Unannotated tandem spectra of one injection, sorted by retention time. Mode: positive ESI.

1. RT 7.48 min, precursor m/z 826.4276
Peak m/z	norm. int.
87.045	4
89.060	13
95.016	4
103.076	100
104.079	5
133.086	6
147.047	7
147.101	20
155.070	7
193.097	4
268.977	3
283.030	18
284.030	5
285.009	15
285.045	4
286.010	3
297.046	93
298.046	28
299.043	9
301.040	6
309.045	4
341.072	6

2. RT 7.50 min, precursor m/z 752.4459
Peak m/z	norm. int.
87.045	5
89.060	12
91.058	4
95.016	3
103.076	100
104.079	5
115.076	4
117.091	4
133.086	7
147.047	10
147.101	29
159.101	4
181.071	3
191.073	4
207.087	5
221.084	6
235.099	2
239.095	31
240.095	7
251.112	4
263.112	3
752.447	9

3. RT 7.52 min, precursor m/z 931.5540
Peak m/z	norm. int.
89.060	2
103.076	12
133.086	1
147.102	2
155.070	4
173.081	1
271.153	1
621.396	3
622.404	1
639.407	9
640.410	3
701.361	3
702.364	1
787.470	45
788.473	23
789.477	4
813.452	4
814.459	2
831.460	9
832.462	5
931.552	100

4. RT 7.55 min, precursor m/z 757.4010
Peak m/z	norm. int.
89.060	1
95.017	1
103.076	8
104.079	1
133.086	1
147.049	1
147.101	2
155.070	1
757.401	100

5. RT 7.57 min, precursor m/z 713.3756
Peak m/z	norm. int.
89.060	2
91.059	1
95.016	1
103.076	9
104.079	1
133.086	1
147.047	1
147.101	2
359.028	1
713.375	100

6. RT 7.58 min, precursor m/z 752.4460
Peak m/z	norm. int.
87.045	5
89.060	12
91.058	3
95.016	2
103.076	100
104.079	5
115.076	5
117.091	4
133.086	7
147.047	10
147.102	27
159.102	4
181.071	3
191.073	5
207.087	5
221.084	6
239.095	30
240.095	7
251.112	4
263.112	3
299.061	2
752.448	8

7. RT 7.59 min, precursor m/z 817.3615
Peak m/z	norm. int.
87.044	1
89.060	3
95.016	2
103.076	21
104.079	2
131.034	1
133.086	2
145.070	1
147.047	2
147.101	5
155.070	2
173.082	1
191.074	1
225.043	1
255.236	1
301.059	2
302.060	2
303.057	2
344.975	2
359.029	1
415.039	1
817.367	100

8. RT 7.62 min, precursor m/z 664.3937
Peak m/z	norm. int.
87.045	3
89.060	8
91.058	3
95.016	3
103.076	100
104.079	5
115.076	4
117.091	2
133.086	5
147.047	11
147.101	25
159.102	4
181.071	4
191.073	5
207.086	7
221.084	5
235.099	3
239.095	27
240.095	6
251.113	6
263.112	3
664.394	8

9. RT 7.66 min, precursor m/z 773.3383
Peak m/z	norm. int.
87.045	1
89.060	3
91.058	1
95.016	1
103.076	14
104.079	1
133.086	1
147.049	1
147.101	3
155.070	1
173.083	1
217.110	1
301.059	2
302.059	2
303.062	3
304.064	1
344.976	1
359.028	1
415.035	1
773.340	100

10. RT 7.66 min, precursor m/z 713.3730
Peak m/z	norm. int.
87.044	2
89.060	8
91.058	2
95.016	4
103.076	44
104.079	2
111.044	2
121.065	1
133.086	5
145.068	1
147.047	4
147.101	9
155.070	3
173.081	1
177.112	1
191.073	1
219.077	2
225.042	2
285.010	2
359.027	2
568.344	3
713.374	100

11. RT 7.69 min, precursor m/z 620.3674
Peak m/z	norm. int.
87.045	3
89.060	6
91.058	2
103.076	100
104.079	5
115.076	4
133.086	3
147.047	10
147.102	29
148.105	2
159.101	4
163.060	2
181.071	5
191.073	4
207.087	10
221.084	5
235.099	3
239.095	24
240.096	5
251.113	9
263.112	4
620.367	9

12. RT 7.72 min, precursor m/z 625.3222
Peak m/z	norm. int.
89.060	2
91.058	1
95.016	1
103.076	10
133.088	1
145.070	1
147.047	1
147.101	2
225.042	1
359.028	1
371.066	1
625.323	100

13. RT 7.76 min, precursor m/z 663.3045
Peak m/z	norm. int.
89.060	11
91.058	3
95.016	2
103.076	56
104.079	3
133.086	7
147.047	5
147.101	14
221.084	4
239.095	22
240.095	2
281.050	7
283.029	6
299.061	100
300.062	30
301.059	12

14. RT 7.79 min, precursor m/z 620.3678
Peak m/z	norm. int.
87.045	3
89.060	12
91.058	4
95.016	4
103.076	100
104.079	6
115.076	3
133.086	6
147.047	9
147.101	25
159.102	4
181.071	5
191.073	4
207.087	8
221.084	4
239.095	24
240.096	6
251.113	6
299.061	22
300.062	20
301.059	13
620.368	7

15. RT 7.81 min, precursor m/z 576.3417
Peak m/z	norm. int.
87.045	2
89.060	6
91.058	3
103.076	100
104.079	6
115.076	4
133.086	3
147.047	4
147.102	26
148.105	2
159.102	4
163.060	2
181.071	8
191.073	3
207.087	15
208.088	2
221.084	4
239.095	18
240.095	4
251.113	11
263.112	3
576.341	6

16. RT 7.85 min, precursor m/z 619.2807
Peak m/z	norm. int.
89.060	12
91.058	6
95.016	3
103.076	58
104.079	3
133.086	7
147.047	6
147.102	13
191.073	2
207.087	3
221.084	6
225.043	2
239.095	30
240.095	3
251.112	2
281.050	6
283.029	7
299.061	100
300.062	30
301.059	11
447.347	2
619.288	6

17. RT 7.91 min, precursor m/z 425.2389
Peak m/z	norm. int.
87.045	2
89.060	2
95.016	2
103.076	100
104.079	5
147.047	3
147.101	13
149.045	2
163.060	7
167.055	6
169.035	2
181.071	21
182.072	3
193.071	2
207.087	13
208.088	2
225.043	6
251.112	2

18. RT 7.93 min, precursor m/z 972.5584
Peak m/z	norm. int.
87.045	2
89.060	3
95.016	2
103.076	100
104.079	4
115.075	2
147.047	5
147.101	27
159.101	3
163.060	2
167.055	2
181.071	7
191.073	2
207.087	11
225.043	8
251.113	6
263.113	2
972.552	2

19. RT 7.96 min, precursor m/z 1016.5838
Peak m/z	norm. int.
87.045	3
89.060	4
91.058	4
95.016	3
103.076	100
104.079	5
107.053	3
115.076	2
133.086	2
147.049	5
147.101	26
181.071	4
191.073	2
207.087	6
225.043	14
226.047	2
227.026	4
251.059	2
251.113	4
311.098	8
371.064	3
447.346	2

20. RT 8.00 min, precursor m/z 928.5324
Peak m/z	norm. int.
89.060	2
103.076	100
104.079	5
115.076	2
147.047	3
147.102	27
159.102	2
163.060	2
181.071	7
207.087	11
225.043	7
251.113	7

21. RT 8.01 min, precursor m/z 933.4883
Peak m/z	norm. int.
87.045	1
89.060	4
91.058	1
95.017	1
103.076	28
104.079	2
117.093	1
133.086	2
147.049	2
147.102	6
148.107	1
155.072	2
191.076	1
212.047	2
225.043	1
344.983	1
933.487	100

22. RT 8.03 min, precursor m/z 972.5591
Peak m/z	norm. int.
87.045	2
89.060	4
91.058	4
95.016	3
103.076	100
104.079	5
107.053	2
115.077	2
133.088	2
147.047	5
147.102	25
155.070	2
181.071	4
207.087	5
225.043	12
227.022	3
251.113	4
311.098	8
371.064	3
972.562	2

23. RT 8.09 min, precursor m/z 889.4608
Peak m/z	norm. int.
87.045	1
89.060	2
91.059	1
95.016	2
103.076	26
104.079	2
117.093	1
133.086	2
147.047	2
147.102	5
155.070	1
177.114	1
191.076	1
212.050	2
225.044	1
285.014	1
344.983	1
889.461	100

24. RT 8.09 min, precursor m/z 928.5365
Peak m/z	norm. int.
87.045	2
89.060	4
91.058	4
95.016	3
103.076	100
104.079	5
107.054	3
133.088	3
147.047	5
147.102	23
181.071	4
191.073	2
207.087	4
225.043	11
226.043	2
227.022	3
251.112	4
311.098	7
312.098	2
371.065	3
372.065	2
447.347	2

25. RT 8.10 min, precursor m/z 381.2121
Peak m/z	norm. int.
103.076	100
104.079	6
147.049	2
147.103	7
163.062	4
167.058	4
181.071	19
207.087	6
225.043	5
251.115	2

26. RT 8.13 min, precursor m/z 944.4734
Peak m/z	norm. int.
87.045	4
89.060	8
91.058	12
95.017	4
103.076	100
104.080	5
107.053	11
115.077	2
133.068	5
133.088	5
147.047	4
147.101	24
225.043	3
282.999	3
285.009	7
359.028	11
360.029	3
371.064	51
372.065	19
373.063	6
383.064	5
447.346	2

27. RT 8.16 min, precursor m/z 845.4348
Peak m/z	norm. int.
87.045	1
89.060	3
91.059	1
95.017	2
103.076	24
104.079	1
133.088	2
147.049	2
147.103	5
155.070	2
191.076	1
212.047	1
219.080	1
225.046	1
285.014	1
344.980	1
845.435	100

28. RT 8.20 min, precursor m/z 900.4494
Peak m/z	norm. int.
87.045	3
89.060	9
91.058	9
95.016	5
103.076	100
104.079	5
107.053	8
117.091	2
133.068	4
133.086	6
147.047	5
147.102	21
155.070	2
225.043	3
285.010	5
359.028	6
360.029	2
371.065	39
372.066	14
373.063	5
383.064	4
457.342	6

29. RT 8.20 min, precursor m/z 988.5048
Peak m/z	norm. int.
87.045	3
89.060	9
91.058	11
95.016	5
103.076	100
104.080	5
107.053	8
133.088	4
147.047	7
147.102	21
155.072	2
225.043	3
282.995	3
285.010	7
359.029	8
360.035	2
371.021	2
371.064	42
372.065	15
373.064	5
383.065	5
447.354	3

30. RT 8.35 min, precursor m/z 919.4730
Peak m/z	norm. int.
87.045	1
89.060	4
91.059	1
95.016	1
103.076	27
104.079	2
115.077	1
117.093	1
133.088	2
145.069	1
147.049	2
147.101	6
155.072	1
181.073	1
191.076	1
225.046	1
227.042	1
299.062	1
447.355	1
919.472	100

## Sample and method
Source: Homo sapiens
Mass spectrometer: Q Exactive
Study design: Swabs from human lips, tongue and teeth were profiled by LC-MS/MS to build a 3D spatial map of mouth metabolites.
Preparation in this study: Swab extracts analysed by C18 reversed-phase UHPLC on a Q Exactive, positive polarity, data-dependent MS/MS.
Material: mouth swab
Method: C18 RP-UHPLC, Q Exactive, positive mode
Dataset: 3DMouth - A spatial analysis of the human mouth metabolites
